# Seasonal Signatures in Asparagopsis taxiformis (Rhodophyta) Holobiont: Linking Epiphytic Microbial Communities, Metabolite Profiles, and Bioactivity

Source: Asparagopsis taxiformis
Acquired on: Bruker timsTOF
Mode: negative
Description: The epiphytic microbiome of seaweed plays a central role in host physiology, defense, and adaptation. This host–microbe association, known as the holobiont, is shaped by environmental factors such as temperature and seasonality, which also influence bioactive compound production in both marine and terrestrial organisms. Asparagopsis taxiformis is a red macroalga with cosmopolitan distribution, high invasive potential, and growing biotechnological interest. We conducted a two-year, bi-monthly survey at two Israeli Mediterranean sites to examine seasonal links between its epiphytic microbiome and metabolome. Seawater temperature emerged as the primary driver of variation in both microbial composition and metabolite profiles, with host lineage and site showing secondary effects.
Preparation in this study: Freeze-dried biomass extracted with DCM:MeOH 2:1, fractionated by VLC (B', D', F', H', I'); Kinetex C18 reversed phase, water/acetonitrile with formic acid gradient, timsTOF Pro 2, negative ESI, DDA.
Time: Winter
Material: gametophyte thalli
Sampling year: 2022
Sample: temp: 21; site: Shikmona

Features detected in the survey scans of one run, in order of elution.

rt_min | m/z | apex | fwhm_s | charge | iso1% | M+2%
13.94 | 220.9143 | 1.4e3 | 14 | - | - | -
13.96 | 180.9263 | 1.9e3 | 23 | - | - | -
13.98 | 206.1551 | 2.9e3 | 4 | - | - | -
13.98 | 286.8911 | 2.1e3 | 45 | - | - | -
14.00 | 352.8634 | 2.1e3 | 53 | - | - | -
14.00 | 171.1390 | 1.7e3 | 4 | - | - | -
14.01 | 311.1687 | 2.2e3 | 5 | - | - | -
14.05 | 305.2155 | 2.7e3 | 5 | - | - | -
14.06 | 325.1850 | 2.8e3 | 5 | - | - | -
14.15 | 339.2008 | 3.5e3 | 6 | - | - | -
14.17 | 274.1817 | 2.3e3 | 4 | - | - | -
14.19 | 469.2390 | 1.5e3 | 37 | - | - | -
14.20 | 196.8694 | 1.9e3 | 56 | - | - | -
14.22 | 473.2832 | 3.1e3 | 5 | - | - | -
14.22 | 256.8470 | 2.1e3 | 43 | - | - | -
14.26 | 443.1419 | 2.0e3 | 38 | - | - | -
14.28 | 216.8543 | 2.3e3 | 42 | - | - | -
14.31 | 172.8432 | 2.0e3 | 77 | - | - | -
14.31 | 365.2192 | 1.1e3 | 6 | - | - | -
14.33 | 429.2476 | 2.5e3 | 46 | - | - | -
14.33 | 960.4287 | 1.6e3 | 33 | - | - | -
14.35 | 589.5040 | 1.7e3 | 33 | - | - | -
14.35 | 421.1497 | 1.4e3 | 11 | - | - | -
14.36 | 419.1520 | 3.1e3 | 20 | - | - | -
14.36 | 343.2680 | 1.7e3 | 28 | - | - | -
14.36 | 383.1752 | 1.4e3 | 16 | - | - | -
14.38 | 519.3912 | 3.4e3 | 26 | - | - | -
14.38 | 844.4928 | 1.7e3 | 36 | - | - | -
14.38 | 240.0791 | 1.6e3 | 39 | - | - | -
14.38 | 529.4632 | 1.4e3 | 20 | - | - | -
14.40 | 429.2137 | 2.2e3 | 62 | - | - | -
14.42 | 172.9582 | 3.2e3 | 37 | - | - | -
14.42 | 533.3521 | 2.9e3 | 36 | - | - | -
14.42 | 534.4096 | 2.6e3 | 32 | - | - | -
14.42 | 174.8875 | 2.5e3 | 37 | - | - | -
14.42 | 367.1642 | 1.4e3 | 31 | - | - | -
14.42 | 327.1804 | 1.3e3 | 20 | - | - | -
14.43 | 624.4768 | 3.4e3 | 29 | 1 | 38 | 42
14.43 | 641.5736 | 2.6e3 | 32 | 1 | 63 | -
14.43 | 184.8638 | 2.4e3 | 34 | - | - | -
14.43 | 453.2714 | 2.2e3 | 28 | - | - | -
14.43 | 449.2947 | 2.1e3 | 21 | - | - | -
14.43 | 221.0674 | 1.7e3 | 47 | - | - | -
14.45 | 100.9337 | 3.5e3 | 30 | - | - | -
14.45 | 467.2312 | 2.3e3 | 33 | - | - | -
14.45 | 902.5142 | 1.9e3 | 35 | - | - | -
14.45 | 520.3933 | 1.5e3 | 14 | - | - | -
14.45 | 226.8304 | 1.4e3 | 8 | - | - | -
14.47 | 511.3603 | 3.2e3 | 25 | - | - | -
14.47 | 702.5969 | 2.2e3 | 33 | - | - | -
14.47 | 158.9388 | 1.3e3 | 7 | - | - | -
14.49 | 409.2655 | 3.1e3 | 36 | - | - | -
14.49 | 375.2939 | 2.8e3 | 30 | - | - | -
14.49 | 307.1961 | 2.5e3 | 34 | - | - | -
14.49 | 678.5536 | 2.0e3 | 30 | - | - | -
14.49 | 687.5793 | 1.9e3 | 21 | - | - | -
14.49 | 213.1865 | 1.8e3 | 5 | - | - | -
14.49 | 198.8971 | 1.8e3 | 18 | - | - | -
14.49 | 617.4831 | 1.7e3 | 29 | - | - | -
14.50 | 534.3547 | 1.4e3 | 15 | - | - | -
14.52 | 312.2913 | 1.9e3 | 24 | - | - | -
14.54 | 843.4968 | 2.2e3 | 38 | - | - | -
14.55 | 691.2874 | 2.5e3 | 29 | - | - | -
14.55 | 679.5498 | 2.1e3 | 29 | - | - | -
14.55 | 446.2417 | 1.5e3 | 18 | - | - | -
14.55 | 676.2693 | 1.4e3 | 14 | - | - | -
14.57 | 510.3651 | 2.6e3 | 26 | - | - | -
14.57 | 130.9444 | 1.4e3 | 19 | - | - | -
14.59 | 156.9551 | 1.5e3 | 34 | - | - | -
14.59 | 587.3401 | 1.4e3 | 15 | - | - | -
14.62 | 239.2018 | 3.2e3 | 7 | - | - | -
14.62 | 284.2602 | 2.9e3 | 24 | - | - | -
14.62 | 465.2245 | 1.8e3 | 26 | - | - | -
14.64 | 261.0604 | 1.4e3 | 33 | - | - | -
14.68 | 700.3247 | 2.3e3 | 33 | - | - | -
14.70 | 299.0451 | 1.4e3 | 17 | - | - | -
